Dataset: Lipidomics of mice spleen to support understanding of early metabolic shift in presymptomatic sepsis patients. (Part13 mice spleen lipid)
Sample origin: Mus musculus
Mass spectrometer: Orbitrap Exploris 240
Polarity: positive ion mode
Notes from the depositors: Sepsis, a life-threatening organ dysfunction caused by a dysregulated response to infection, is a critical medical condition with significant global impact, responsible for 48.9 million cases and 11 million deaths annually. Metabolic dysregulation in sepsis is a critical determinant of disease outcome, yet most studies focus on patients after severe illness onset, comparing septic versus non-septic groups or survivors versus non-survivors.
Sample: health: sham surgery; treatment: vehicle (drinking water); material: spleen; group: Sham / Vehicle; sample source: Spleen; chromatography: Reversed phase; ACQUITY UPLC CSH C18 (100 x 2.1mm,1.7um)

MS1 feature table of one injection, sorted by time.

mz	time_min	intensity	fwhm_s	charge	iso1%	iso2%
740.676	15.03	5.2e5	9	1	66	-
705.545	15.03	2.4e5	9	1	56	-
1082.383	15.05	1.8e6	4	1	98	93
1040.282	15.05	4.9e5	3	-	-	-
762.660	15.05	3.3e5	7	1	60	-
726.661	15.05	3.0e5	8	-	-	-
954.265	15.05	2.3e5	3	2	104	-
1041.282	15.06	5.5e5	3	1	80	73
712.641	15.06	4.6e5	9	1	40	-
674.643	15.06	2.2e5	4	-	-	-
652.661	15.07	5.3e5	4	1	49	-
1297.347	15.07	3.9e5	9	1	73	58
1296.348	15.07	3.0e5	10	-	-	-
1377.438	15.07	2.3e5	4	-	-	-
790.585	15.07	2.0e5	7	-	-	-
805.236	15.07	1.9e5	3	2	107	-
1378.446	15.08	5.3e5	4	1	117	89
1364.436	15.08	4.6e5	3	1	116	-
838.671	15.09	5.3e5	3	1	77	-
920.311	15.09	3.1e5	5	1	93	85
1458.330	15.09	3.0e5	15	-	-	-
1394.370	15.09	2.2e5	6	1	97	-
853.682	15.09	2.2e5	5	-	-	-
782.082	15.09	2.1e5	14	2	51	-
813.759	15.09	2.0e5	3	-	-	-
1339.301	15.11	5.4e5	12	1	94	77
1279.368	15.11	2.1e5	3	1	99	69
1464.991	15.11	1.9e5	6	1	79	-
1352.342	15.12	4.4e5	3	1	127	-
1409.416	15.12	2.2e5	4	-	-	-
1248.249	15.13	8.4e5	6	1	119	-
874.726	15.13	2.4e5	5	1	60	-
1414.975	15.13	2.3e5	5	1	77	-
895.735	15.14	2.9e5	11	-	-	-
1054.297	15.17	2.3e6	3	1	103	100
1491.008	15.17	9.1e5	5	1	87	-
1110.361	15.17	3.5e5	3	1	104	108
921.751	15.17	2.2e5	9	1	67	-
1491.315	15.17	2.0e5	28	-	-	-
1423.964	15.17	1.9e5	4	1	79	-
1440.990	15.18	1.6e6	5	1	90	43
1445.944	15.18	3.4e5	4	1	94	56
890.780	15.18	3.1e5	11	1	54	-
1489.319	15.18	2.1e5	32	-	-	-
918.810	15.19	2.7e5	9	1	54	-
888.766	15.19	2.1e5	13	1	67	-
1038.357	15.20	6.8e5	3	1	103	94
757.648	15.20	4.6e5	6	-	-	-
944.828	15.20	4.1e5	7	1	58	-
916.797	15.20	3.3e5	10	1	63	-
990.775	15.20	3.0e5	4	2	110	-
746.659	15.20	2.7e5	11	-	-	-
946.841	15.20	2.7e5	7	1	59	-
1293.386	15.21	2.2e6	3	1	105	78
1292.384	15.21	1.7e6	3	-	-	-
970.844	15.21	4.3e5	5	1	60	-
371.240	15.21	3.6e5	58	-	-	-
936.822	15.21	2.8e5	9	1	69	-
992.882	15.21	2.0e5	3	-	-	-
941.777	15.21	2.0e5	4	-	-	-
1348.447	15.21	1.9e5	3	1	123	-
1471.960	15.22	1.1e6	4	1	97	51
1449.979	15.22	7.0e5	4	1	97	46
675.591	15.22	4.3e5	4	1	48	-
670.635	15.22	3.8e5	3	1	45	-
1493.933	15.22	3.0e5	4	1	72	-
914.785	15.22	2.3e5	11	1	76	-
691.564	15.22	2.2e5	3	-	-	-
1487.931	15.22	1.8e5	4	1	92	-
459.362	15.25	1.8e5	15	-	-	-
841.246	15.26	5.3e5	4	2	161	-
1356.308	15.26	2.3e5	9	-	-	-
1466.493	15.28	2.1e6	3	1	134	-
1438.456	15.28	3.2e5	3	1	131	-
906.851	15.28	2.0e5	8	1	69	-
1493.022	15.29	8.2e5	5	1	82	-
1452.461	15.29	6.0e5	4	1	108	103
1451.456	15.29	3.2e5	4	-	-	-
1490.316	15.29	2.4e5	23	-	-	-
1156.402	15.30	1.4e6	3	1	108	107
1114.299	15.31	2.9e5	3	1	94	101
768.708	15.34	2.6e5	14	-	-	-
717.600	15.34	2.4e5	9	1	53	-
1426.370	15.34	2.2e5	3	1	131	-
738.661	15.36	6.9e5	7	1	47	-
743.616	15.36	3.8e5	7	1	41	-
759.593	15.36	1.8e5	6	1	63	-
780.709	15.36	1.8e5	7	-	-	-
995.331	15.37	2.1e5	4	1	84	53
994.330	15.37	2.0e5	5	-	-	-
794.723	15.38	4.0e5	7	1	57	-
820.739	15.39	5.0e5	5	1	64	20
712.645	15.39	4.7e5	13	1	49	-
785.607	15.39	3.6e5	5	1	50	21
764.676	15.40	1.1e6	5	1	53	25
1443.006	15.40	6.7e5	6	1	91	42
769.632	15.40	6.4e5	5	1	47	12
806.724	15.40	3.1e5	5	1	64	-
870.695	15.40	2.1e5	4	1	66	-
926.759	15.40	1.8e5	4	1	64	-
